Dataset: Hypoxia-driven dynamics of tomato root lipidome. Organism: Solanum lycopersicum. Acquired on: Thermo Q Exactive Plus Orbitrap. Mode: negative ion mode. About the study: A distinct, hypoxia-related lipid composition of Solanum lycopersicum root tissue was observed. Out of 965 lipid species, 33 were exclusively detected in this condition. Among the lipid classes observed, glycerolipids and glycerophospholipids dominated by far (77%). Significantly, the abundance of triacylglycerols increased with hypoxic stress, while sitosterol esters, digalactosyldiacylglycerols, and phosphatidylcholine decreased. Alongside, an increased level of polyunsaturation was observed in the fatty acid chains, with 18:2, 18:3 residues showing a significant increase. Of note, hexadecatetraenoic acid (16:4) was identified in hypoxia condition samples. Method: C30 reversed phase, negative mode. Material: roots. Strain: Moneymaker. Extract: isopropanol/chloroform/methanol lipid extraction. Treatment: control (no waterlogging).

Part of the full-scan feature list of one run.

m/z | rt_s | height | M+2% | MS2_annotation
114.933 | 345 | 8.3e5 | - |
100.925 | 345 | 6.7e5 | - |
490.188 | 348 | 1.0e6 | 9 |
373.232 | 348 | 8.1e5 | - |
117.918 | 362 | 9.1e5 | - |
156.980 | 362 | 8.6e5 | - |
100.932 | 363 | 7.0e6 | - |
118.924 | 363 | 1.3e6 | - |
100.925 | 373 | 6.7e5 | - |
113.925 | 375 | 1.4e6 | - |
117.918 | 376 | 8.6e5 | - |
117.918 | 389 | 9.0e5 | - |
113.925 | 390 | 1.5e6 | - |
118.923 | 390 | 1.4e6 | - |
114.933 | 390 | 7.6e5 | - |
117.918 | 397 | 9.5e5 | - |
100.932 | 398 | 7.1e6 | - |
158.975 | 408 | 3.5e7 | 3 |
112.984 | 408 | 2.3e7 | - |
159.975 | 408 | 3.9e6 | - |
355.159 | 408 | 2.9e6 | 3 |
400.156 | 408 | 2.1e6 | - |
156.980 | 408 | 1.8e6 | - |
387.248 | 411 | 2.4e6 | 5 |
133.922 | 422 | 1.1e6 | - |
426.172 | 425 | 9.6e5 | 5 |
381.174 | 425 | 7.4e5 | - |
601.384 | 427 | 2.1e6 | 8 |
447.333 | 433 | 2.2e6 | 5 |
114.933 | 433 | 7.7e5 | - |
133.922 | 444 | 1.1e6 | - |
113.925 | 448 | 1.5e6 | - |
133.922 | 451 | 1.1e6 | - |
114.933 | 451 | 8.9e5 | - |
465.304 | 456 | 1.5e6 | - |
117.918 | 456 | 8.7e5 | - |
112.984 | 457 | 2.2e7 | - |
100.932 | 457 | 8.4e6 | - |
101.932 | 457 | 9.9e5 | - |
142.928 | 457 | 9.4e5 | - |
100.925 | 459 | 7.3e5 | - |
491.320 | 460 | 7.2e5 | - |
477.295 | 462 | 6.2e6 | 4 |
523.300 | 462 | 8.6e5 | - |
100.932 | 468 | 7.1e6 | - |
142.928 | 468 | 9.9e5 | - |
149.936 | 473 | 1.1e6 | - |
401.263 | 473 | 1.1e6 | 3 |
112.984 | 479 | 2.2e7 | - |
100.932 | 479 | 7.3e6 | - |
117.918 | 479 | 8.7e5 | - |
100.932 | 489 | 7.3e6 | - |
133.922 | 495 | 1.0e6 | - |
134.894 | 506 | 8.0e5 | - |
112.984 | 513 | 2.2e7 | - |
212.910 | 527 | 2.7e6 | - |
493.336 | 530 | 1.4e6 | - |
113.925 | 532 | 2.3e6 | - |
116.927 | 533 | 2.3e7 | - |
200.858 | 533 | 3.9e6 | - |
259.901 | 533 | 1.6e6 | - |
114.933 | 533 | 1.3e6 | - |
130.928 | 533 | 8.0e5 | - |
115.919 | 535 | 4.4e7 | 6 |
132.922 | 535 | 1.4e7 | 3 |
258.901 | 535 | 7.4e6 | - |
101.932 | 535 | 1.5e6 | - |
201.858 | 535 | 8.3e5 | - |
256.906 | 535 | 7.5e5 | - |
222.878 | 535 | 7.1e5 | - |
144.922 | 536 | 2.8e7 | 2 |
100.932 | 536 | 1.2e7 | - |
116.920 | 536 | 5.3e6 | - |
145.923 | 536 | 3.3e6 | - |
117.935 | 536 | 2.7e6 | - |
133.922 | 536 | 1.8e6 | - |
142.928 | 536 | 1.4e6 | - |
428.187 | 536 | 9.9e5 | 7 |
383.190 | 538 | 1.8e6 | 4 |
160.973 | 538 | 9.7e5 | - |
134.893 | 540 | 2.7e6 | - |
136.890 | 540 | 8.6e5 | - |
669.446 | 560 | 7.7e5 | 12 |
113.925 | 563 | 1.2e6 | - |
409.311 | 570 | 6.3e6 | 4 |
117.918 | 576 | 7.7e5 | - |
112.984 | 579 | 2.2e7 | - |
100.932 | 581 | 6.2e6 | - |
117.918 | 586 | 8.2e5 | - |
114.933 | 589 | 8.1e5 | - |
429.295 | 590 | 4.3e6 | 4 |
100.932 | 595 | 6.6e6 | - |
791.496 | 598 | 1.2e6 | 14 |
112.984 | 601 | 2.5e7 | - |
822.530 | 614 | 6.1e6 | 15 | PC 36:6, C44H76NO8P [M+HCOO]-
981.580 | 619 | 2.8e6 | 19 |
855.504 | 619 | 9.7e5 | 15 | PI 36:5, C45H77O13P [M-H]-
738.509 | 624 | 1.7e6 | 10 |
100.932 | 625 | 6.7e6 | - |
258.901 | 627 | 4.5e6 | - |
200.858 | 627 | 2.3e6 | - |
134.893 | 627 | 1.7e6 | - |
133.922 | 627 | 1.0e6 | - |
259.901 | 627 | 9.8e5 | - |
114.933 | 627 | 8.3e5 | - |
142.928 | 627 | 8.0e5 | - |
545.358 | 632 | 5.8e6 | 6 |
591.363 | 632 | 1.4e6 | 7 |
734.478 | 636 | 4.9e6 | 12 | C41H70NO8P [M-H]-
100.932 | 640 | 6.4e6 | - |
142.928 | 643 | 7.8e5 | - |
764.488 | 647 | 1.6e6 | 12 |
117.918 | 649 | 8.2e5 | - |
133.922 | 651 | 9.9e5 | - |
778.504 | 652 | 7.6e5 | 13 |
133.922 | 663 | 9.2e5 | - |
112.984 | 665 | 2.5e7 | - |
100.932 | 665 | 6.9e6 | - |
101.932 | 665 | 9.2e5 | - |
117.918 | 665 | 7.3e5 | - |
786.530 | 681 | 7.6e5 | 14 |
824.546 | 683 | 1.7e7 | 14 | PC 36:5, C44H78NO8P [M+HCOO]-
100.932 | 683 | 1.5e6 | - |
116.920 | 683 | 8.8e5 | - |
831.504 | 685 | 3.5e6 | 14 | PI 34:3, C43H77O13P [M-H]-
857.519 | 685 | 9.5e5 | 17 |
819.528 | 687 | 4.4e6 | 13 |
808.514 | 694 | 2.2e6 | 14 |
258.901 | 695 | 2.0e6 | - |
212.910 | 695 | 1.9e6 | - |
200.858 | 695 | 1.1e6 | - |
101.932 | 695 | 7.8e5 | - |
117.918 | 695 | 6.9e5 | - |
133.922 | 697 | 8.6e5 | - |
736.493 | 710 | 1.6e7 | 11 | PE 36:5, C41H72NO8P [M-H]-
743.488 | 715 | 2.9e6 | 11 | PG 34:3, C40H73O10P [M-H]-
766.503 | 716 | 1.8e6 | 12 |
457.326 | 718 | 1.7e6 | 4 |
740.488 | 718 | 7.6e5 | 15 |
117.918 | 718 | 7.1e5 | - |
100.932 | 719 | 6.4e6 | - |
117.927 | 719 | 1.7e6 | - |
156.980 | 719 | 1.6e6 | - |
159.978 | 721 | 9.8e5 | - |
780.519 | 723 | 1.0e6 | 15 |
845.519 | 726 | 1.4e6 | 14 | PI 35:3, C44H79O13P [M-H]-
158.975 | 727 | 3.1e7 | - |
758.543 | 727 | 1.3e7 | 12 | C41H76NO11-
159.975 | 727 | 3.6e6 | 1 |
872.520 | 727 | 2.3e6 | 19 |
712.535 | 727 | 7.9e5 | - |
100.932 | 729 | 7.2e6 | - |
160.973 | 729 | 8.6e5 | - |
115.919 | 731 | 2.9e7 | 3 |
116.927 | 731 | 1.5e7 | - |
132.922 | 731 | 8.9e6 | - |
116.920 | 731 | 3.3e6 | - |
117.935 | 731 | 1.8e6 | - |
113.925 | 731 | 1.4e6 | - |
133.922 | 731 | 1.1e6 | - |
101.932 | 731 | 9.0e5 | - |
114.933 | 731 | 8.0e5 | - |
142.928 | 732 | 7.5e5 | - |
145.923 | 737 | 1.8e6 | - |
118.923 | 737 | 1.0e6 | - |
144.922 | 739 | 1.4e7 | - |
258.901 | 739 | 2.8e6 | - |
212.910 | 739 | 2.5e6 | - |
200.858 | 740 | 1.6e6 | - |
134.893 | 740 | 8.8e5 | - |
686.477 | 743 | 7.5e5 | 8 |
788.546 | 756 | 1.4e6 | 12 | PC 33:2, C41H78NO8P [M+HCOO]-
826.561 | 758 | 1.9e7 | 14 |
833.519 | 759 | 5.5e6 | 14 | PI 34:2, C43H79O13P [M-H]-
800.546 | 759 | 5.2e6 | 13 | PC 34:3, C42H78NO8P [M+HCOO]-
821.543 | 764 | 9.6e5 | 14 |
810.530 | 766 | 2.6e6 | 12 | C44H78NO10P [M-H]-
784.514 | 768 | 1.1e6 | 11 |
772.559 | 771 | 2.3e6 | 14 | C42H78NO11-
100.932 | 776 | 4.5e6 | - |
116.920 | 776 | 1.9e6 | - |
212.910 | 776 | 1.0e6 | - |
383.353 | 776 | 1.0e6 | 3 |
258.901 | 779 | 1.4e6 | - |
200.858 | 779 | 8.0e5 | - |
134.893 | 780 | 1.2e6 | - |
700.493 | 788 | 8.9e5 | 12 | PE 33:2, C38H72NO8P [M-H]-
738.509 | 789 | 1.6e7 | 12 | PE 36:4, C41H74NO8P [M-H]-
116.920 | 789 | 1.0e6 | - |
745.503 | 790 | 4.7e6 | 11 | PG 34:2, C40H75O10P [M-H]-
712.493 | 791 | 6.8e6 | 10 | PE 34:3, C39H72NO8P [M-H]-
742.503 | 793 | 1.9e6 | 11 |
112.984 | 794 | 1.8e7 | - |
782.639 | 794 | 1.7e6 | 13 |
756.519 | 799 | 1.4e6 | 11 |
840.577 | 801 | 1.5e6 | 14 |
847.535 | 802 | 3.4e6 | 14 | PI 35:2, C44H81O13P [M-H]-
814.561 | 806 | 3.4e6 | 14 | PC 35:3, C43H80NO8P [M+HCOO]-
700.493 | 807 | 9.4e5 | 9 | PE 33:2, C38H72NO8P [M-H]-
100.932 | 809 | 4.2e6 | - |
112.984 | 811 | 2.4e7 | - |
133.922 | 815 | 8.0e5 | - |
100.932 | 817 | 5.8e6 | - |
740.547 | 817 | 4.4e6 | 10 |
156.980 | 817 | 1.1e6 | - |
112.984 | 819 | 2.6e7 | - |
159.975 | 819 | 2.6e6 | 1 |
101.932 | 820 | 7.3e5 | - |
117.935 | 822 | 1.5e6 | - |
113.925 | 822 | 1.1e6 | - |
144.922 | 823 | 1.3e7 | - |
116.927 | 823 | 1.3e7 | - |
212.910 | 823 | 2.2e6 | - |
118.923 | 823 | 8.7e5 | - |
115.919 | 825 | 2.3e7 | 7 |
158.975 | 825 | 2.3e7 | 3 |
132.922 | 825 | 7.4e6 | 3 |
100.932 | 825 | 6.2e6 | - |
116.920 | 825 | 2.8e6 | 14 |
258.901 | 825 | 2.4e6 | - |
145.923 | 825 | 1.5e6 | - |
200.858 | 825 | 1.3e6 | - |
134.893 | 825 | 6.9e5 | - |
112.984 | 827 | 2.4e7 | - |
759.519 | 828 | 1.6e6 | 13 | PG 35:2, C41H77O10P [M-H]-
726.509 | 830 | 1.3e6 | - | PE 35:3, C40H74NO8P [M-H]-
802.561 | 840 | 1.8e7 | 13 |
112.984 | 844 | 1.5e7 | - |
823.558 | 845 | 8.2e5 | 14 |
786.530 | 846 | 3.1e6 | 12 |
961.611 | 846 | 1.0e6 | 19 |
116.920 | 847 | 7.4e5 | - |
828.577 | 853 | 5.3e6 | 14 |
575.539 | 854 | 1.6e7 | 8 |
643.527 | 856 | 3.3e6 | 8 |
574.533 | 856 | 1.0e6 | - |
689.516 | 857 | 2.3e6 | 14 |
116.920 | 857 | 1.3e6 | - |
112.984 | 858 | 2.5e7 | - |
100.932 | 858 | 3.9e6 | - |
258.901 | 862 | 8.7e5 | - |
721.503 | 862 | 7.5e5 | 12 | PG 32:0, C38H75O10P [M-H]-
797.605 | 863 | 1.6e6 | 13 |
212.910 | 863 | 1.4e6 | - |
714.508 | 875 | 2.6e7 | 10 | PE 34:2, C39H74NO8P [M-H]-
112.984 | 882 | 2.0e7 | - |
740.524 | 883 | 1.7e6 | 12 | PE 36:3, C41H76NO8P [M-H]-
537.432 | 884 | 1.1e6 | 8 |
816.577 | 887 | 5.8e6 | 14 | PC 35:2, C43H82NO8P [M+HCOO]-
842.592 | 899 | 1.7e6 | 16 |
709.552 | 903 | 3.0e6 | 12 |
100.932 | 909 | 5.7e6 | - |
116.920 | 911 | 2.6e6 | - |
258.901 | 911 | 2.1e6 | - |
200.858 | 911 | 1.2e6 | - |
114.933 | 911 | 6.7e5 | - |
133.922 | 912 | 8.4e5 | - |
117.918 | 912 | 6.8e5 | - |
735.519 | 914 | 7.5e5 | 12 | PG 33:0, C39H77O10P [M-H]-
728.524 | 922 | 8.8e6 | 11 | PE 35:2, C40H76NO8P [M-H]-
740.524 | 927 | 6.7e5 | 15 | PE 36:3, C41H76NO8P [M-H]-
100.932 | 928 | 5.4e6 | - |
799.559 | 935 | 8.5e5 | 12 |
804.577 | 939 | 3.4e6 | 13 |
521.437 | 946 | 1.2e6 | 8 |
112.984 | 951 | 2.7e7 | - |
100.932 | 951 | 5.4e6 | - |
830.593 | 954 | 1.6e6 | 14 | PC 36:2, C44H84NO8P [M+HCOO]-
100.932 | 963 | 6.4e6 | - |
134.893 | 963 | 7.4e5 | - |
117.918 | 965 | 7.0e5 | - |
258.901 | 966 | 2.4e6 | - |
200.858 | 966 | 1.4e6 | - |
113.925 | 968 | 1.2e6 | - |
101.932 | 968 | 8.8e5 | - |
133.922 | 968 | 8.7e5 | - |
112.984 | 971 | 3.1e7 | - |
716.524 | 974 | 1.2e6 | 11 | PE 34:1, C39H76NO8P [M-H]-
830.593 | 978 | 3.0e6 | 15 | PC 36:2, C44H84NO8P [M+HCOO]-
818.593 | 987 | 1.5e6 | 13 |
100.932 | 995 | 5.7e6 | - |
117.918 | 995 | 7.0e5 | - |
112.984 | 1002 | 2.7e7 | - |
100.932 | 1002 | 5.9e6 | - |
133.922 | 1002 | 8.7e5 | - |
114.933 | 1002 | 7.2e5 | - |
117.918 | 1003 | 7.0e5 | - |
956.676 | 1011 | 7.4e5 | 19 |
742.540 | 1014 | 3.2e6 | 11 |
100.932 | 1019 | 6.3e6 | - |
114.933 | 1024 | 7.7e5 | - |
145.923 | 1026 | 1.6e6 | - |
117.918 | 1026 | 7.8e5 | - |
100.932 | 1027 | 5.8e6 | - |
117.918 | 1042 | 7.0e5 | - |
100.932 | 1043 | 6.3e6 | - |
118.923 | 1046 | 1.2e6 | - |
212.910 | 1057 | 3.6e6 | - |
100.932 | 1059 | 6.4e6 | - |
113.925 | 1061 | 1.2e6 | - |
101.932 | 1061 | 9.2e5 | - |
133.922 | 1065 | 9.5e5 | - |
144.922 | 1070 | 1.5e7 | - |
114.933 | 1072 | 7.9e5 | - |
142.928 | 1072 | 7.5e5 | - |
117.918 | 1072 | 7.4e5 | - |
112.984 | 1075 | 3.0e7 | - |
113.988 | 1083 | 6.8e5 | - |
258.901 | 1091 | 3.4e6 | - |
200.858 | 1091 | 1.9e6 | - |
134.893 | 1091 | 1.4e6 | - |
259.901 | 1091 | 7.3e5 | - |
593.494 | 1092 | 1.5e6 | 11 |
156.980 | 1096 | 1.3e6 | - |
932.676 | 1100 | 9.6e5 | 21 |
113.988 | 1104 | 6.9e5 | - |
100.932 | 1107 | 6.2e6 | - |
117.918 | 1108 | 7.1e5 | - |
112.984 | 1121 | 3.3e7 | - |
133.922 | 1127 | 9.1e5 | - |
100.932 | 1129 | 5.9e6 | - |
117.918 | 1132 | 6.9e5 | - |
142.928 | 1134 | 7.6e5 | - |
118.925 | 1148 | 9.1e5 | - |
117.918 | 1150 | 7.1e5 | - |
133.922 | 1153 | 8.6e5 | - |
770.571 | 1156 | 2.1e6 | 12 |
114.933 | 1159 | 7.5e5 | - |
117.918 | 1161 | 7.5e5 | - |
100.932 | 1166 | 6.1e6 | - |
133.922 | 1166 | 9.4e5 | - |
114.933 | 1174 | 8.4e5 | - |
100.932 | 1183 | 6.0e6 | - |
577.499 | 1186 | 1.2e6 | 8 |
541.420 | 1186 | 8.1e5 | 5 |
112.984 | 1194 | 3.0e7 | - |
100.932 | 1198 | 5.7e6 | - |
117.918 | 1204 | 7.0e5 | - |
796.587 | 1210 | 1.0e6 | 14 | PE 40:3, C45H84NO8P [M-H]-
114.933 | 1214 | 7.3e5 | - |
134.893 | 1217 | 1.1e6 | - |
100.932 | 1225 | 6.4e6 | - |
114.933 | 1226 | 8.7e5 | - |
101.932 | 1226 | 8.2e5 | - |
115.919 | 1228 | 2.6e7 | 7 |
158.975 | 1228 | 2.6e7 | 3 |
116.927 | 1228 | 1.7e7 | - |
132.922 | 1228 | 8.8e6 | 3 |
116.920 | 1228 | 3.0e6 | - |
159.975 | 1228 | 3.0e6 | - |
156.980 | 1228 | 1.4e6 | - |
113.925 | 1228 | 1.2e6 | - |
142.928 | 1228 | 7.4e5 | - |
117.935 | 1229 | 1.9e6 | - |
145.923 | 1231 | 1.8e6 | - |
682.600 | 1231 | 1.5e6 | 12 |
133.922 | 1231 | 9.5e5 | - |
100.932 | 1242 | 5.9e6 | - |
112.984 | 1247 | 2.9e7 | - |
685.563 | 1253 | 1.8e6 | 10 |
886.655 | 1258 | 1.0e6 | 19 | PC 40:2, C48H92NO8P [M+HCOO]-
112.984 | 1260 | 3.1e7 | - |
133.922 | 1269 | 8.6e5 | - |
100.932 | 1271 | 5.9e6 | - |
101.932 | 1276 | 8.2e5 | - |
133.922 | 1279 | 8.6e5 | - |
113.988 | 1279 | 6.9e5 | - |
100.932 | 1281 | 5.9e6 | - |
117.918 | 1281 | 7.3e5 | - |
133.922 | 1285 | 8.3e5 | - |
113.925 | 1287 | 1.2e6 | - |
798.602 | 1295 | 3.7e6 | 13 | PE 40:2, C45H86NO8P [M-H]-
113.988 | 1297 | 7.5e5 | - |
100.932 | 1298 | 5.0e6 | - |
114.933 | 1301 | 7.8e5 | - |
100.932 | 1304 | 5.2e6 | - |
226.978 | 1312 | 7.9e5 | - |
117.918 | 1314 | 6.7e5 | - |
726.626 | 1319 | 8.6e5 | 14 | C43H84NO7-
569.451 | 1333 | 9.9e5 | 7 |
100.932 | 1338 | 5.7e6 | - |
101.932 | 1338 | 7.3e5 | - |
113.925 | 1340 | 1.0e6 | - |
824.618 | 1346 | 9.6e5 | 17 | PE 42:3, C47H88NO8P [M-H]-
100.932 | 1352 | 5.1e6 | - |
812.618 | 1360 | 1.7e6 | 14 | PE 41:2, C46H88NO8P [M-H]-
112.984 | 1365 | 3.4e7 | - |
100.932 | 1367 | 5.1e6 | - |
824.609 | 1372 | 1.1e6 | 20 |
710.631 | 1373 | 2.6e6 | 12 | C43H84NO6-
778.619 | 1373 | 1.2e6 | 12 |
114.933 | 1373 | 7.1e5 | - |
100.932 | 1375 | 5.0e6 | - |
116.920 | 1380 | 2.5e6 | - |
713.594 | 1384 | 1.5e6 | 12 |
914.687 | 1391 | 8.4e5 | 19 | PC 42:2, C50H96NO8P [M+HCOO]-
112.984 | 1402 | 3.3e7 | - |
100.932 | 1402 | 4.9e6 | - |
133.922 | 1404 | 8.0e5 | - |
114.933 | 1404 | 7.3e5 | - |
